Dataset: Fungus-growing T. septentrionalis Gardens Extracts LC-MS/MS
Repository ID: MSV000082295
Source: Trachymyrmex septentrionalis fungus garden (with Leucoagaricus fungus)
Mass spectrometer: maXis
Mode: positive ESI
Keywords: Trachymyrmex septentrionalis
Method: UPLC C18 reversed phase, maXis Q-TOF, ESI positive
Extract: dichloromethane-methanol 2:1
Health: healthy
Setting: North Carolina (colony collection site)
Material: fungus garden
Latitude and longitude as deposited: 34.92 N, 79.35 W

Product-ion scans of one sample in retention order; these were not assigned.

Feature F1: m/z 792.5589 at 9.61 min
big peaks [40-100%]: 792.558. mid-size peaks [10-40%]: 138.050, 204.084, 536.321, 538.330. small peaks [0-10%]: 126.052, 144.067, 156.059, 168.064, 186.071, 226.066, 537.348, 539.344, 590.482.

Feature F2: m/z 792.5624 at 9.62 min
big peaks [40-100%]: 138.052, 186.071, 204.084, 792.558. mid-size peaks [10-40%]: 144.063, 168.062, 536.322. small peaks [0-10%]: 107.087, 126.051, 145.095, 537.310, 538.334, 539.338, 628.349.

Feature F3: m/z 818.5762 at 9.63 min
big peaks [40-100%]: 818.579. mid-size peaks [10-40%]: 564.359. small peaks [0-10%]: 186.066, 186.091, 305.147, 324.170, 356.067, 435.282, 536.316, 537.320, 538.308, 547.409, 565.349, 706.532.

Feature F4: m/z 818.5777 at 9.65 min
big peaks [40-100%]: 818.577. mid-size peaks [10-40%]: 536.329. small peaks [0-10%]: 126.052, 265.101, 286.084, 305.153, 323.165, 372.255, 547.413, 564.352, 565.419, 594.402, 595.410, 706.524.

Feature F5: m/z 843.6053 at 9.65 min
big peaks [40-100%]: 843.608. mid-size peaks [10-40%]: 218.107, 244.129, 783.578. small peaks [0-10%]: 144.063, 247.098, 293.100, 311.124, 455.309, 607.241, 607.469, 731.472, 761.587, 762.596.

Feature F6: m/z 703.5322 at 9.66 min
big peaks [40-100%]: 177.086, 337.233. mid-size peaks [10-40%]: 193.117, 265.174, 425.318, 497.382. small peaks [0-10%]: 178.083, 179.097, 194.123, 249.143, 338.232, 426.316, 563.503, 594.396.

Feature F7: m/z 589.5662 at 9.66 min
big peaks [40-100%]: 339.335, 353.349. mid-size peaks [10-40%]: 109.098, 135.113, 177.088, 310.312, 316.177, 322.306, 331.957, 340.341, 353.203, 433.979, 526.962, 558.011.

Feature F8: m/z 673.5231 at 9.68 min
big peaks [40-100%]: 177.087. mid-size peaks [10-40%]: 178.092, 193.118, 265.178, 337.233, 338.237, 373.281, 374.282, 497.382, 671.533. small peaks [0-10%]: 266.183, 425.329, 426.334, 498.378.

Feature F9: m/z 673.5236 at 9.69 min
big peaks [40-100%]: 177.086. mid-size peaks [10-40%]: 178.088, 193.118, 265.176, 337.233, 373.280, 671.531. small peaks [0-10%]: 266.178, 338.237, 374.281, 425.322, 426.327, 497.381, 673.533.

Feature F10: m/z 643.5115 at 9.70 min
big peaks [40-100%]: 177.087, 193.117. mid-size peaks [10-40%]: 337.233, 497.380. small peaks [0-10%]: 178.089, 191.102, 194.119, 209.153, 249.141, 265.171, 338.237, 353.265, 409.292, 498.384.

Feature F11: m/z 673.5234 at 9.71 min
big peaks [40-100%]: 177.087, 337.235, 373.285, 671.536. mid-size peaks [10-40%]: 178.090, 193.119, 265.172, 338.238, 374.283, 497.379. small peaks [0-10%]: 216.072, 425.335, 559.387, 670.503.

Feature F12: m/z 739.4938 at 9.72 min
big peaks [40-100%]: 739.490. mid-size peaks [10-40%]: 701.429. small peaks [0-10%]: 197.073, 242.147, 281.140, 309.138, 345.268, 385.227, 465.291, 511.274, 537.337, 623.410, 679.449, 736.485.

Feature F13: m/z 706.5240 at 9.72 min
big peaks [40-100%]: 594.397, 706.522. mid-size peaks [10-40%]: 116.069, 177.073, 184.096, 191.098, 260.123, 290.204, 409.197, 482.276, 492.328, 595.404, 703.498, 704.504.

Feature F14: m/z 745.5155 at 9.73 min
big peaks [40-100%]: 195.001. mid-size peaks [10-40%]: 241.200, 262.957, 295.081, 309.132, 573.492, 632.416, 701.430, 702.436, 741.489, 742.505, 743.506. small peaks [0-10%]: 579.340, 633.406.

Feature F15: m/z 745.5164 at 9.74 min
big peaks [40-100%]: 195.001, 745.526. mid-size peaks [10-40%]: 248.184, 273.187, 291.119, 309.131, 551.500, 633.405, 689.498, 701.431, 702.425, 703.433, 741.499, 742.503.

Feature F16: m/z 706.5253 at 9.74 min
big peaks [40-100%]: 706.534. mid-size peaks [10-40%]: 136.035, 224.062, 269.102, 289.124, 336.228, 426.230, 452.180, 492.329, 539.345, 563.500, 594.404, 703.558. small peaks [0-10%]: 319.212.

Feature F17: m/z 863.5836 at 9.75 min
big peaks [40-100%]: 863.586. mid-size peaks [10-40%]: 268.119, 311.115, 312.115, 803.558, 804.564, 861.597. small peaks [0-10%]: 219.102, 309.103, 331.163, 335.145, 335.225, 649.480, 861.252.

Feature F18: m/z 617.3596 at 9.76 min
big peaks [40-100%]: 219.172. mid-size peaks [10-40%]: 173.073, 193.130, 333.112, 335.091, 351.128, 475.179, 540.008, 558.016, 577.217, 617.352. small peaks [0-10%]: 337.129, 338.110, 339.257.

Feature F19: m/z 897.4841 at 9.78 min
big peaks [40-100%]: 563.228, 619.291, 675.353, 676.358. mid-size peaks [10-40%]: 107.047, 163.110, 164.112, 415.176, 564.227, 565.223, 620.292, 731.421, 732.423. small peaks [0-10%]: 149.055.

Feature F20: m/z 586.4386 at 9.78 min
big peaks [40-100%]: 474.313, 530.375. mid-size peaks [10-40%]: 362.184, 418.249, 419.254, 475.314, 476.306, 531.375, 558.024, 586.433. small peaks [0-10%]: 174.029, 282.161, 306.134, 418.210.

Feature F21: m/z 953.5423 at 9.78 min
big peaks [40-100%]: 563.227, 564.236, 619.287, 675.345, 731.417. mid-size peaks [10-40%]: 159.079, 163.113, 205.118, 415.174, 471.238, 527.299, 676.363, 711.289, 732.427.

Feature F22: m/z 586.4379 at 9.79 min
big peaks [40-100%]: 418.249, 474.312. mid-size peaks [10-40%]: 362.185, 419.255, 475.316, 476.312, 530.372, 531.376, 558.017. small peaks [0-10%]: 306.132, 324.212, 342.238, 532.381, 586.432.

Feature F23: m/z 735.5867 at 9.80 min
big peaks [40-100%]: 391.258. mid-size peaks [10-40%]: 163.111, 251.144, 279.134, 392.263, 409.256, 521.390, 651.533, 652.539, 735.585. small peaks [0-10%]: 205.127, 428.280, 522.420, 623.466.

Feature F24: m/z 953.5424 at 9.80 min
big peaks [40-100%]: 563.226, 564.232, 619.295, 731.422. mid-size peaks [10-40%]: 149.053, 163.108, 415.177, 471.245, 620.288, 675.348, 676.361, 677.349, 732.421. small peaks [0-10%]: 767.334.

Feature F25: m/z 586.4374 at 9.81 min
big peaks [40-100%]: 418.250, 474.314. mid-size peaks [10-40%]: 362.182, 475.317, 530.379, 558.015, 586.446. small peaks [0-10%]: 282.163, 306.124, 342.222, 419.250, 476.324, 531.378, 532.379.

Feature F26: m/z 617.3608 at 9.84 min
big peaks [40-100%]: 219.172. mid-size peaks [10-40%]: 220.173, 333.107, 351.123. small peaks [0-10%]: 246.191, 256.070, 284.109, 286.161, 333.131, 337.320, 352.127, 402.230, 577.210, 617.365.

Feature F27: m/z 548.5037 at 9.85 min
big peaks [40-100%]: 238.250, 252.266, 298.273. mid-size peaks [10-40%]: 193.009, 253.272, 284.260. small peaks [0-10%]: 123.116, 135.112, 149.107, 239.255, 240.263, 270.224, 299.272, 305.146.

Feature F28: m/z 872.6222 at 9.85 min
big peaks [40-100%]: 872.624. mid-size peaks [10-40%]: 812.602, 870.601. small peaks [0-10%]: 111.113, 224.141, 273.150, 345.146, 362.151, 369.123, 420.216, 644.457, 654.922, 700.474, 813.648.

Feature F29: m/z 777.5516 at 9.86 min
big peaks [40-100%]: 777.550. mid-size peaks [10-40%]: 265.068, 267.091, 285.098, 775.540. small peaks [0-10%]: 193.083, 217.093, 223.101, 249.075, 253.119, 267.323, 313.112, 715.507, 719.531.

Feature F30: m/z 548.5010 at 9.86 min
big peaks [40-100%]: 224.235, 252.268, 298.271, 305.136. mid-size peaks [10-40%]: 109.100, 193.010, 238.250, 253.271, 270.241. small peaks [0-10%]: 107.083, 123.118, 193.067, 239.256, 284.257.

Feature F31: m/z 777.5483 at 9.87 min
big peaks [40-100%]: 775.530, 777.552. mid-size peaks [10-40%]: 221.078, 265.070, 267.081, 285.096, 717.536, 718.540. small peaks [0-10%]: 136.082, 304.168, 311.125, 493.270, 606.408, 663.414.

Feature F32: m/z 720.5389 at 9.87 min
big peaks [40-100%]: 496.289, 608.417, 720.539. mid-size peaks [10-40%]: 260.130, 278.137, 324.144, 436.276, 452.305, 497.289, 564.422, 566.405, 593.370, 609.419, 610.441.

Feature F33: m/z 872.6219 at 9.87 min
big peaks [40-100%]: 870.599, 872.613. mid-size peaks [10-40%]: 362.157, 700.464. small peaks [0-10%]: 236.173, 314.131, 316.143, 335.218, 361.136, 420.181, 433.259, 701.484, 812.599, 813.585.

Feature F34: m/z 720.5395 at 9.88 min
big peaks [40-100%]: 720.534. mid-size peaks [10-40%]: 278.138, 324.144, 436.267, 496.291, 608.411, 609.421. small peaks [0-10%]: 234.147, 260.121, 497.304, 548.406, 564.422, 593.382, 594.378.

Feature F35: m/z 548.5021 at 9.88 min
big peaks [40-100%]: 224.236, 225.237, 252.272, 270.238, 305.136. mid-size peaks [10-40%]: 107.082, 193.017, 233.213, 253.267, 271.245, 284.296, 306.091, 431.167, 494.007.

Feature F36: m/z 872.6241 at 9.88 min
big peaks [40-100%]: 872.622. mid-size peaks [10-40%]: 812.590, 870.592. small peaks [0-10%]: 297.217, 302.170, 316.146, 381.184, 413.188, 573.350, 700.483, 701.471, 760.489, 810.589, 813.591.

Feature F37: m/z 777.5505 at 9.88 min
big peaks [40-100%]: 267.085, 777.548. mid-size peaks [10-40%]: 221.079, 249.079, 665.440, 775.528. small peaks [0-10%]: 112.111, 205.090, 265.072, 266.074, 268.086, 341.152, 591.358, 651.535.

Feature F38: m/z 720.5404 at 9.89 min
big peaks [40-100%]: 496.289, 608.414, 720.542. mid-size peaks [10-40%]: 278.134, 497.292, 548.393, 609.422. small peaks [0-10%]: 260.132, 324.156, 372.246, 384.169, 436.272, 454.285, 502.381.

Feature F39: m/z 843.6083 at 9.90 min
big peaks [40-100%]: 563.238, 843.612. mid-size peaks [10-40%]: 163.112, 205.120, 265.069, 306.190, 435.248, 619.285, 675.361, 711.301, 757.045, 783.615, 784.603, 816.926.

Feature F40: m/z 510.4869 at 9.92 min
big peaks [40-100%]: 226.251. mid-size peaks [10-40%]: 227.256, 272.254. small peaks [0-10%]: 115.948, 127.146, 148.017, 177.164, 202.116, 226.175, 227.217, 254.245, 471.381, 495.065, 508.544.

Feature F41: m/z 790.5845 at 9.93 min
big peaks [40-100%]: 790.574. mid-size peaks [10-40%]: 219.173, 288.142, 348.169, 378.179, 678.452, 787.594. small peaks [0-10%]: 210.063, 239.152, 376.175, 530.016, 548.392, 773.494, 788.583.

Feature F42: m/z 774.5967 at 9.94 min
big peaks [40-100%]: 219.172, 511.354, 512.368, 774.594. mid-size peaks [10-40%]: 267.085, 293.188, 306.202, 318.196, 455.296, 497.342, 513.366, 553.416, 555.417, 556.421.

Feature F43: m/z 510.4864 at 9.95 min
big peaks [40-100%]: 226.251. mid-size peaks [10-40%]: 227.254, 272.257. small peaks [0-10%]: 228.255, 273.261.

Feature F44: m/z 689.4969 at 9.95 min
big peaks [40-100%]: 689.494. mid-size peaks [10-40%]: 465.238, 577.372, 578.369. small peaks [0-10%]: 137.072, 214.075, 234.074, 241.065, 244.087, 391.279, 449.245, 554.452, 579.387, 687.162.

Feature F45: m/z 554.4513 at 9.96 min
big peaks [40-100%]: 554.450. mid-size peaks [10-40%]: 226.248. small peaks [0-10%]: 179.177, 181.158, 221.080, 224.237, 226.223, 269.259, 272.263, 338.935, 377.175, 508.426, 509.359, 510.486.

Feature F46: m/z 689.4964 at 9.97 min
big peaks [40-100%]: 689.495. mid-size peaks [10-40%]: 577.367. small peaks [0-10%]: 115.086, 230.045, 281.152, 337.173, 369.272, 396.288, 465.240, 466.244, 549.941, 578.371, 579.394, 633.427.

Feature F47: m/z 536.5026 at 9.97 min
big peaks [40-100%]: 252.266. mid-size peaks [10-40%]: 226.253, 253.269, 298.272. small peaks [0-10%]: 95.080, 227.253, 272.255, 272.277, 282.281, 299.273, 318.792, 363.792, 408.788, 453.779.

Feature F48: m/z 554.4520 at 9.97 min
big peaks [40-100%]: 554.451. mid-size peaks [10-40%]: 226.254. small peaks [0-10%]: 117.957, 137.056, 215.894, 227.255, 255.253, 272.255, 278.768, 298.360, 347.865, 371.224, 517.902, 551.634.

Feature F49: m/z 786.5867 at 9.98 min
big peaks [40-100%]: 786.586. mid-size peaks [10-40%]: 138.053, 168.065, 186.073, 204.084, 784.569. small peaks [0-10%]: 126.051, 187.082, 205.087, 206.095, 560.332, 562.351, 674.462, 675.458.

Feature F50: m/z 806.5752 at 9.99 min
big peaks [40-100%]: 806.580. mid-size peaks [10-40%]: 126.052, 138.055, 168.063, 204.085, 538.344, 550.347, 803.628. small peaks [0-10%]: 157.098, 451.221, 525.327, 556.251, 594.743, 759.594.

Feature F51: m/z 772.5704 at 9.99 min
big peaks [40-100%]: 335.217, 391.277, 392.281, 772.575. mid-size peaks [10-40%]: 151.069, 207.127, 219.173, 222.149, 238.072, 336.224, 339.100, 480.348, 519.361, 660.453.

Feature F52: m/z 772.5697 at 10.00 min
big peaks [40-100%]: 335.218, 772.571. mid-size peaks [10-40%]: 166.095, 194.125, 349.234, 391.274, 519.359, 575.425. small peaks [0-10%]: 322.214, 378.270, 392.289, 520.378, 770.518, 771.056.

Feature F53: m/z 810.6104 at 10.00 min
big peaks [40-100%]: 138.053, 186.074, 204.086. mid-size peaks [10-40%]: 126.054, 139.042, 144.063, 168.064, 169.064, 290.135, 336.142, 351.198, 424.275, 806.578, 807.564.

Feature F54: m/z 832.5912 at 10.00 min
big peaks [40-100%]: 832.588. mid-size peaks [10-40%]: 550.332. small peaks [0-10%]: 126.053, 138.048, 166.084, 168.057, 226.060, 259.155, 392.296, 441.109, 564.349, 565.365, 750.049, 814.980.

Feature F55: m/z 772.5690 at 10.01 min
big peaks [40-100%]: 335.219, 772.574. mid-size peaks [10-40%]: 194.125, 207.135, 222.160, 336.210, 378.267, 391.280, 519.366. small peaks [0-10%]: 305.227, 322.207, 424.266, 520.383, 770.537.

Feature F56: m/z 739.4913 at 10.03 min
big peaks [40-100%]: 739.493. small peaks [0-10%]: 157.112, 175.143, 242.135, 251.235, 278.123, 281.119, 330.861, 391.266, 409.258, 551.495, 552.495, 656.515, 735.360.

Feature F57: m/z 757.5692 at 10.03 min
big peaks [40-100%]: 757.572. mid-size peaks [10-40%]: 515.389. small peaks [0-10%]: 211.056, 431.248, 465.248, 516.380, 534.318, 543.371, 561.382, 645.446, 646.438, 691.516, 692.534, 738.825.

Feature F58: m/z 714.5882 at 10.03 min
big peaks [40-100%]: 221.044, 241.070. mid-size peaks [10-40%]: 141.052, 148.117, 194.107, 195.060, 197.082, 239.058, 356.219, 380.226, 545.382, 591.539, 670.394, 670.428.

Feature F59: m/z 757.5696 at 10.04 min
big peaks [40-100%]: 757.569. mid-size peaks [10-40%]: 645.449. small peaks [0-10%]: 157.003, 306.205, 403.249, 404.245, 431.248, 432.230, 515.378, 516.384, 561.400, 646.436, 647.447, 691.513.

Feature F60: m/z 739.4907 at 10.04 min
big peaks [40-100%]: 739.491. mid-size peaks [10-40%]: 391.254. small peaks [0-10%]: 243.139, 251.145, 320.110, 362.232, 392.271, 409.257, 433.029, 499.283, 521.387, 580.478, 736.457, 736.573.
